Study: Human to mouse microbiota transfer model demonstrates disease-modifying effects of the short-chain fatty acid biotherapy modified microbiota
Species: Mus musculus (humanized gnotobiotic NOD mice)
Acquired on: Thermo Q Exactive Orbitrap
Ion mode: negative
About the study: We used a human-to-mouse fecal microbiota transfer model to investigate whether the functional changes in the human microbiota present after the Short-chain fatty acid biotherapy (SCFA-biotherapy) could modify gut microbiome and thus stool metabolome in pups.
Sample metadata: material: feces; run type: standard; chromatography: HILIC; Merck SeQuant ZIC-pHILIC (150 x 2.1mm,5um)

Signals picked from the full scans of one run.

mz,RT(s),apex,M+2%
146.025,492,3.1e4,-
295.182,492,3.1e4,-
523.955,492,3.0e4,-
165.015,493,1.3e5,-
432.927,493,8.4e4,-
536.293,493,6.2e4,-
518.974,493,5.0e4,-
376.065,493,4.2e4,-
354.988,493,3.1e4,-
610.879,494,5.2e4,-
604.865,494,3.6e4,-
456.913,494,3.2e4,-
270.985,495,3.7e4,-
396.901,496,4.8e4,-
468.923,496,3.6e4,-
372.878,496,3.1e4,-
343.919,497,3.9e4,-
346.928,498,5.0e4,-
100.992,499,3.1e4,-
416.898,500,4.3e4,-
107.934,501,4.4e4,-
207.954,501,3.2e4,-
183.066,503,3.6e4,-
379.881,504,4.8e4,-
432.815,505,3.2e4,-
485.849,505,2.8e4,-
95.980,506,1.1e5,-
100.974,507,3.6e4,-
222.158,509,3.9e4,-
363.860,509,3.0e4,-
122.025,509,2.9e4,-
163.067,510,9.3e4,-
163.051,510,8.7e4,-
417.975,510,8.5e4,-
163.017,511,1.3e5,-
163.059,511,9.0e4,-
507.835,511,3.2e4,-
668.764,512,4.4e4,-
393.200,512,3.9e4,-
170.102,512,3.3e4,-
505.991,512,3.3e4,-
312.011,513,1.0e5,-
406.870,513,4.3e4,-
414.849,513,4.3e4,-
117.034,513,3.8e4,-
100.998,513,3.3e4,-
131.071,513,3.1e4,-
185.607,514,6.7e4,-
478.833,514,4.8e4,-
714.475,514,3.1e4,-
377.983,515,1.2e5,-
381.870,515,5.3e4,-
451.295,515,2.9e4,-
313.910,516,4.3e4,-
273.917,516,3.0e4,-
522.805,517,1.2e5,-
107.036,517,7.3e4,-
512.832,517,3.2e4,-
662.761,518,4.5e4,-
531.808,519,4.6e4,-
336.898,519,4.4e4,-
553.798,519,3.7e4,-
100.992,520,3.7e4,-
435.846,521,3.2e4,-
802.740,521,3.3e4,-
200.002,523,6.5e4,-
109.041,525,1.4e5,-
131.035,525,5.6e4,-
98.025,525,5.0e4,-
113.036,525,4.9e4,-
111.020,525,4.7e4,-
123.056,525,4.0e4,-
161.046,525,3.7e4,-
646.777,527,4.1e4,-
501.819,527,2.9e4,-
319.082,528,3.1e4,-
363.860,529,3.9e4,-
100.973,529,3.2e4,-
629.903,529,2.9e4,-
127.040,532,3.7e4,-
450.816,533,4.1e4,-
135.971,535,3.1e4,-
230.936,539,3.2e4,-
439.851,541,3.2e4,-
418.840,541,2.8e4,-
193.037,542,3.1e4,-
758.752,546,2.9e4,-
130.051,547,1.1e5,-
100.996,547,3.6e4,-
406.870,548,4.2e4,-
369.856,549,3.0e4,-
373.884,551,5.7e4,-
210.080,551,2.9e4,-
526.832,551,2.8e4,-
321.098,552,7.6e4,-
507.835,554,3.0e4,-
670.756,554,3.0e4,-
106.041,555,9.4e4,-
312.876,555,3.0e4,-
100.992,557,3.5e4,-
